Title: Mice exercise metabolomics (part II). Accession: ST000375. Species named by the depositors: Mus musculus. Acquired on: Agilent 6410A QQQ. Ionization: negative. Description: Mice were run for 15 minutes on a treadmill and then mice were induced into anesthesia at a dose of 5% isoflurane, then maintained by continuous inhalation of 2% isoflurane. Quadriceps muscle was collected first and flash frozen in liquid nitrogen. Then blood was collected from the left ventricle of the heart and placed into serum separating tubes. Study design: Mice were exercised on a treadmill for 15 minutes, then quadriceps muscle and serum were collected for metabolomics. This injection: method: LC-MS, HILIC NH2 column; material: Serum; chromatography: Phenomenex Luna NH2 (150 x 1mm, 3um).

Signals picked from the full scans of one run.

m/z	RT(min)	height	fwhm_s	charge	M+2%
479.300	2.51	2.9e3	7	-	-
180.019	2.51	2.5e3	7	-	-
1101.703	2.51	2.5e3	4	-	-
1079.697	2.51	2.4e3	4	-	-
919.589	2.51	2.4e3	5	-	-
823.613	2.51	2.3e3	4	-	-
459.250	2.51	2.2e3	6	-	-
464.288	2.51	2.2e3	8	-	-
838.573	2.51	2.2e3	7	1	-
946.616	2.51	2.1e3	5	1	-
944.600	2.51	2.0e3	5	1	-
598.371	2.51	2.0e3	6	-	-
835.640	2.51	1.9e3	5	-	-
954.583	2.51	1.9e3	5	1	-
461.267	2.51	1.6e3	8	-	-
956.601	2.51	1.6e3	5	1	-
801.580	2.51	1.5e3	6	-	-
303.231	2.51	1.5e3	7	-	-
855.636	2.51	1.4e3	4	-	-
1035.671	2.51	1.4e3	4	-	-
709.506	2.51	1.3e3	8	1	56
736.527	2.53	6.4e3	9	-	-
728.555	2.53	4.7e3	6	1	-
518.319	2.53	2.2e3	8	-	-
594.351	2.53	2.0e3	10	-	-
550.313	2.53	1.9e3	7	-	-
850.645	2.53	1.9e3	8	1	-
544.322	2.53	1.7e3	13	1	-
534.307	2.53	1.7e3	11	-	-
460.258	2.53	1.6e3	6	-	-
608.386	2.53	1.6e3	9	-	-
952.572	2.53	1.6e3	5	1	-
618.340	2.53	1.6e3	7	1	-
590.314	2.55	5.3e3	6	1	-
502.273	2.55	2.9e3	6	-	-
516.304	2.55	1.9e3	9	1	-
716.523	2.56	5.3e3	6	1	-
700.530	2.56	3.7e3	5	-	-
720.500	2.56	3.3e3	6	1	-
197.069	2.56	2.1e3	47	-	-
546.303	2.58	3.1e3	8	1	-
425.233	2.58	1.9e3	6	-	-
782.543	2.58	1.4e3	7	-	-
614.289	2.61	1.6e3	17	-	-
172.959	2.63	2.0e3	17	-	-
511.307	2.63	1.7e3	6	-	-
142.067	2.65	1.7e3	18	-	-
223.029	2.65	1.4e3	29	-	-
154.947	2.65	1.3e3	25	-	-
842.575	2.66	4.8e3	17	-	-
793.541	2.66	4.0e3	7	-	-
846.603	2.66	3.6e3	16	-	-
293.056	2.66	1.4e3	26	-	-
616.295	2.66	1.3e3	9	1	-
588.263	2.68	3.8e3	18	-	-
871.670	2.68	1.6e3	6	-	-
870.609	2.68	1.6e3	11	-	-
986.757	2.68	1.4e3	14	1	-
843.590	2.70	2.4e3	19	-	-
847.626	2.70	2.4e3	16	1	-
841.578	2.70	2.2e3	23	-	-
794.949	2.70	1.7e3	8	-	-
763.560	2.71	3.2e3	8	-	-
186.056	2.71	2.4e3	13	-	-
659.516	2.71	2.2e3	7	1	-
267.108	2.71	1.3e3	26	-	-
495.316	2.73	6.3e3	5	1	-
604.338	2.73	2.9e3	17	1	-
843.582	2.73	2.4e3	13	-	-
837.590	2.73	1.6e3	6	1	-
744.954	2.73	1.5e3	9	-	-
694.957	2.75	1.7e3	9	-	-
821.584	2.76	2.6e3	15	-	-
245.076	2.76	2.0e3	29	-	-
796.548	2.76	1.8e3	18	1	-
566.350	2.78	3.3e3	24	-	-
590.293	2.78	2.1e3	8	-	-
644.958	2.78	1.8e3	10	-	-
775.560	2.78	1.5e3	13	-	-
280.983	2.78	1.3e3	13	-	-
113.052	2.80	2.2e3	10	-	-
814.542	2.81	3.6e3	8	1	-
832.554	2.81	2.9e3	7	1	-
201.036	2.81	2.7e3	49	-	-
789.543	2.81	2.5e3	7	-	-
747.534	2.81	1.8e3	15	-	-
492.343	2.81	1.5e3	6	-	-
745.537	2.81	1.5e3	7	-	-
719.510	2.81	1.4e3	6	-	-
199.038	2.83	6.6e3	51	-	-
788.528	2.83	5.8e3	7	-	-
768.552	2.83	5.0e3	7	1	-
767.541	2.83	3.8e3	8	-	-
771.537	2.83	2.2e3	9	-	-
594.965	2.83	1.9e3	10	-	-
762.531	2.85	4.1e3	6	-	-
804.527	2.85	3.6e3	9	1	-
702.541	2.85	1.7e3	10	-	-
834.566	2.85	1.6e3	12	-	-
546.315	2.85	1.4e3	12	-	-
730.569	2.85	1.3e3	7	-	-
780.522	2.86	4.7e3	9	1	-
782.534	2.86	4.3e3	7	1	-
741.526	2.86	2.7e3	9	-	-
744.557	2.86	2.1e3	8	-	-
544.966	2.86	1.7e3	9	-	-
830.552	2.86	1.7e3	6	-	-
700.530	2.86	1.7e3	8	1	-
759.560	2.86	1.4e3	17	-	-
507.347	2.88	4.8e3	6	-	-
806.536	2.88	4.7e3	11	1	-
528.305	2.88	4.6e3	10	-	-
756.525	2.88	2.9e3	5	-	-
694.581	2.88	1.9e3	9	1	-
824.552	2.88	1.8e3	10	1	-
538.265	2.90	3.7e3	11	1	-
975.639	2.90	2.1e3	11	1	-
692.565	2.90	1.8e3	7	-	-
450.297	2.90	1.7e3	7	-	-
666.550	2.90	1.5e3	8	1	-
505.333	2.91	6.1e3	7	-	-
494.971	2.91	1.8e3	9	-	-
888.624	2.91	1.4e3	10	1	63
668.563	2.91	1.3e3	9	-	-
522.272	2.91	1.3e3	16	-	-
709.374	2.93	5.4e3	6	1	22
491.321	2.93	3.6e3	6	-	-
303.233	2.93	2.6e3	11	1	-
959.614	2.93	2.5e3	7	-	-
981.596	2.93	2.4e3	8	1	34
196.038	2.93	2.1e3	13	-	-
862.610	2.93	1.5e3	10	1	-
997.625	2.93	1.5e3	11	-	-
961.619	2.93	1.4e3	4	1	-
430.972	2.93	1.4e3	12	-	-
999.638	2.93	1.3e3	15	-	-
321.210	2.95	3.6e3	6	-	-
979.579	2.95	3.1e3	7	1	-
418.974	2.95	2.4e3	6	-	-
1003.582	2.95	2.3e3	6	1	-
995.613	2.95	2.1e3	11	1	-
771.524	2.95	1.9e3	6	-	-
462.962	2.95	1.7e3	4	-	-
193.056	2.95	1.6e3	45	-	-
1002.569	2.95	1.5e3	6	-	-
775.550	2.96	5.0e3	8	1	-
474.359	2.96	4.4e3	8	1	-
977.566	2.96	4.2e3	8	1	-
281.248	2.96	3.3e3	11	1	-
957.596	2.96	3.3e3	9	1	-
381.235	2.96	2.0e3	6	-	-
973.627	2.96	2.0e3	12	1	-
769.514	2.96	1.8e3	6	-	-
947.614	2.96	1.4e3	10	-	-
444.972	2.96	1.3e3	22	-	-
797.537	2.96	1.3e3	6	-	-
498.263	2.98	5.9e3	9	1	-
955.580	2.98	3.8e3	8	1	-
438.296	2.98	3.5e3	10	1	-
745.508	2.98	3.2e3	7	-	-
971.612	2.98	3.2e3	11	1	-
337.205	2.98	3.1e3	7	-	-
285.101	2.98	2.8e3	53	-	-
307.194	2.98	1.9e3	6	-	-
931.586	2.98	1.8e3	7	1	62
380.976	2.98	1.5e3	16	-	-
905.599	2.98	1.5e3	9	-	-
279.233	3.00	6.0e3	11	1	-
534.239	3.00	5.3e3	12	1	-
953.566	3.00	4.4e3	8	1	-
536.246	3.00	4.0e3	12	1	-
510.236	3.00	2.7e3	12	1	-
509.334	3.00	1.9e3	18	-	-
904.618	3.00	1.8e3	8	-	-
762.557	3.00	1.7e3	17	-	-
412.966	3.01	3.6e3	6	-	-
929.565	3.01	3.0e3	8	1	-
878.599	3.01	1.7e3	7	1	-
474.263	3.03	5.8e3	10	1	-
370.895	3.03	3.3e3	6	-	-
446.330	3.03	2.6e3	6	-	-
164.064	3.03	1.9e3	58	-	-
472.345	3.03	1.7e3	8	-	-
740.531	3.03	1.5e3	22	-	-
323.189	3.03	1.4e3	7	-	-
353.202	3.05	4.4e3	7	-	-
397.225	3.05	3.1e3	6	-	-
763.557	3.05	1.5e3	20	-	-
394.976	3.05	1.4e3	13	-	-
441.251	3.05	1.3e3	5	-	-
450.264	3.06	4.1e3	8	-	-
330.980	3.06	1.8e3	13	-	-
279.162	3.08	4.4e3	7	-	-
637.540	3.08	2.7e3	10	1	-
383.358	3.08	2.3e3	8	-	-
673.513	3.08	1.8e3	7	-	-
250.145	3.10	6.0e3	6	-	-
611.523	3.10	4.5e3	8	1	-
647.498	3.10	2.6e3	8	1	42
822.558	3.10	2.0e3	18	-	-
671.500	3.10	1.8e3	7	1	-
571.406	3.10	1.5e3	6	-	-
645.479	3.10	1.3e3	9	-	-
253.083	3.11	3.9e3	6	1	-
382.956	3.11	3.0e3	6	-	-
635.524	3.11	3.0e3	9	1	-
633.509	3.11	2.4e3	11	1	-
419.352	3.11	2.4e3	21	-	-
712.549	3.11	1.6e3	8	1	-
566.353	3.11	1.4e3	19	-	-
259.066	3.11	1.4e3	6	-	-
599.486	3.11	1.3e3	6	-	-
609.509	3.13	3.1e3	7	1	-
384.951	3.13	2.2e3	5	-	-
509.217	3.13	1.8e3	7	-	-
403.347	3.13	1.4e3	7	-	-
282.040	3.13	1.4e3	18	-	-
437.366	3.15	5.8e3	8	1	-
379.358	3.15	5.1e3	9	1	-
101.025	3.15	3.8e3	50	-	-
377.341	3.15	3.2e3	9	1	-
389.341	3.15	3.0e3	8	1	-
569.253	3.15	2.1e3	8	-	-
415.338	3.15	1.4e3	5	-	-
383.141	3.15	1.4e3	6	-	-
793.539	3.16	3.5e3	27	-	-
738.530	3.16	2.8e3	25	-	-
331.122	3.16	2.8e3	6	-	-
305.218	3.16	2.2e3	8	-	-
417.341	3.16	1.7e3	5	-	-
309.100	3.16	1.6e3	25	-	-
841.574	3.16	1.5e3	19	-	-
843.579	3.16	1.4e3	18	-	-
435.358	3.18	5.5e3	6	1	-
433.365	3.18	3.8e3	17	1	-
583.491	3.18	2.0e3	9	1	-
158.120	3.18	1.6e3	25	-	-
130.993	3.18	1.6e3	49	-	-
505.320	3.18	1.5e3	10	-	-
431.353	3.20	2.3e3	13	-	-
363.326	3.21	5.8e3	8	1	-
301.111	3.21	3.2e3	7	-	-
390.267	3.21	2.9e3	7	-	-
555.237	3.21	2.6e3	6	-	-
183.013	3.21	2.2e3	12	-	-
387.326	3.21	2.1e3	8	-	-
822.571	3.21	1.7e3	15	-	-
399.115	3.21	1.6e3	19	-	-
244.067	3.21	1.5e3	20	-	-
432.352	3.21	1.3e3	9	-	-
431.111	3.23	5.2e3	24	1	-
249.034	3.23	1.7e3	37	-	-
141.017	3.23	1.4e3	52	-	-
430.115	3.23	1.4e3	25	-	-
351.327	3.25	5.6e3	8	1	-
425.395	3.25	4.2e3	4	-	-
321.176	3.25	2.4e3	6	-	-
423.384	3.26	6.5e3	11	1	-
388.252	3.26	6.4e3	8	1	-
239.070	3.26	6.1e3	6	-	-
491.285	3.26	5.5e3	6	1	-
369.118	3.26	5.4e3	21	-	-
493.309	3.26	2.3e3	5	1	44
410.234	3.26	1.9e3	5	-	-
224.085	3.26	1.8e3	50	-	-
743.529	3.26	1.5e3	9	-	-
361.308	3.26	1.4e3	9	-	-
412.385	3.28	5.2e3	7	-	-
218.034	3.28	4.8e3	48	-	-
325.309	3.28	3.1e3	8	1	-
151.061	3.28	2.2e3	54	-	-
447.360	3.28	2.1e3	9	-	-
219.041	3.28	1.9e3	41	-	-
482.308	3.28	1.7e3	10	-	-
359.296	3.30	5.4e3	8	1	-
553.445	3.30	1.9e3	10	-	-
812.522	3.30	1.8e3	10	1	40
449.370	3.30	1.5e3	8	-	-
515.343	3.30	1.5e3	6	-	-
383.986	3.30	1.5e3	6	-	-
847.627	3.30	1.4e3	8	1	-
256.060	3.31	3.6e3	24	-	-
134.895	3.31	2.5e3	48	-	-
323.295	3.31	1.7e3	7	-	-
357.280	3.33	5.2e3	8	1	-
335.295	3.33	4.1e3	9	-	-
247.043	3.33	4.0e3	31	-	-
71.015	3.33	3.5e3	47	-	-
547.169	3.33	3.3e3	17	-	-
339.111	3.33	1.8e3	22	-	-
362.237	3.35	4.6e3	8	-	-
410.165	3.35	2.8e3	8	1	-
208.072	3.35	1.7e3	66	-	-
527.432	3.36	3.5e3	9	1	-
427.378	3.36	2.6e3	16	1	-
230.986	3.36	2.2e3	39	-	-
539.343	3.36	2.2e3	7	-	-
489.344	3.38	2.4e3	6	-	-
180.990	3.38	2.2e3	9	-	-
280.985	3.38	1.7e3	7	-	-
95.014	3.38	1.6e3	43	-	-
283.034	3.38	1.6e3	29	-	-
563.409	3.38	1.3e3	5	-	-
333.278	3.40	6.6e3	10	1	-
149.097	3.40	6.4e3	7	1	-
435.358	3.40	2.1e3	6	-	-
425.202	3.40	2.1e3	10	-	-
315.132	3.40	1.4e3	11	-	-
407.352	3.41	3.0e3	18	1	-
85.030	3.41	2.8e3	45	-	-
367.234	3.41	2.7e3	6	-	-
899.567	3.41	1.9e3	11	1	36
511.329	3.41	1.9e3	8	-	-
943.509	3.43	6.4e3	12	1	57
507.299	3.43	6.4e3	5	1	-
413.364	3.43	3.2e3	9	1	-
509.326	3.43	3.1e3	13	-	-
487.320	3.43	2.2e3	14	1	-
1073.600	3.43	2.2e3	12	1	-
907.535	3.43	2.2e3	11	1	-
395.354	3.43	2.2e3	16	-	-
491.306	3.43	1.5e3	5	-	-
406.132	3.43	1.3e3	9	-	-
383.350	3.45	2.4e3	7	-	-
325.275	3.45	1.6e3	14	-	-
291.042	3.45	1.5e3	8	-	-
321.240	3.46	2.8e3	18	-	-
193.055	3.46	2.1e3	44	-	-
400.344	3.46	1.8e3	8	-	-
397.204	3.48	4.7e3	12	1	23
313.240	3.48	4.4e3	10	1	-
439.379	3.50	5.7e3	11	1	-
423.186	3.53	2.5e3	8	-	-
369.337	3.53	2.2e3	5	-	-
587.501	3.53	1.8e3	7	-	-
312.168	3.53	1.6e3	8	-	-
869.552	3.53	1.5e3	13	1	-
871.537	3.55	6.1e3	9	1	-
341.215	3.55	3.7e3	12	-	-
285.100	3.55	2.1e3	9	-	-
360.103	3.55	1.7e3	11	-	-
433.333	3.55	1.3e3	6	-	-
507.329	3.56	4.0e3	7	-	-
293.248	3.56	3.2e3	10	-	-
493.322	3.56	2.6e3	13	1	-
919.508	3.56	2.6e3	12	1	59
398.331	3.56	2.5e3	10	-	-
563.504	3.56	2.0e3	7	-	-
292.072	3.56	1.9e3	12	-	-
434.323	3.56	1.5e3	8	-	-
269.016	3.56	1.5e3	5	-	-
123.046	3.56	1.4e3	6	-	-
227.039	3.58	5.7e3	9	-	-
585.485	3.58	4.7e3	9	1	-
181.071	3.58	4.1e3	59	-	-
128.072	3.58	2.2e3	28	-	-
385.330	3.58	2.1e3	9	-	-
449.322	3.58	1.3e3	8	-	-
131.035	3.60	2.0e3	48	-	-
855.501	3.60	1.5e3	12	-	-
917.496	3.60	1.3e3	7	-	-
847.538	3.61	5.0e3	9	1	-
849.550	3.61	3.3e3	11	1	-
242.080	3.61	1.9e3	33	-	-
263.239	3.61	1.4e3	8	-	-
133.066	3.63	4.4e3	7	-	-
583.470	3.63	3.4e3	7	1	-
421.061	3.63	3.0e3	7	-	-
247.042	3.63	1.5e3	5	-	-
443.301	3.65	3.2e3	9	-	-
361.234	3.65	3.0e3	11	-	-
559.472	3.65	2.1e3	5	-	-
893.494	3.65	1.5e3	8	1	-
581.453	3.66	3.2e3	8	1	-
505.319	3.66	3.1e3	9	-	-
831.503	3.66	2.7e3	8	1	-
735.302	3.66	2.6e3	4	-	-
491.304	3.66	2.5e3	8	1	-
611.228	3.66	2.0e3	8	-	-
891.485	3.66	1.8e3	8	-	-
893.488	3.66	1.7e3	10	1	-
107.036	3.66	1.4e3	13	-	-
143.036	3.68	4.1e3	41	-	-
425.116	3.68	4.0e3	10	1	-
316.214	3.68	3.4e3	9	-	-
973.572	3.68	3.3e3	6	1	-
419.304	3.68	3.1e3	5	-	-
237.222	3.68	2.1e3	4	-	-
451.293	3.68	1.8e3	6	-	-
821.534	3.68	1.7e3	8	1	81
396.312	3.68	1.6e3	9	-	-
312.163	3.68	1.5e3	8	-	-
961.572	3.70	4.9e3	4	1	-
557.452	3.70	4.8e3	7	1	-
975.583	3.70	4.6e3	6	1	42
737.327	3.70	3.7e3	7	-	-
481.313	3.70	3.2e3	6	1	-
473.346	3.70	3.1e3	5	1	-
739.349	3.70	2.2e3	7	1	-
395.184	3.70	1.5e3	7	-	-
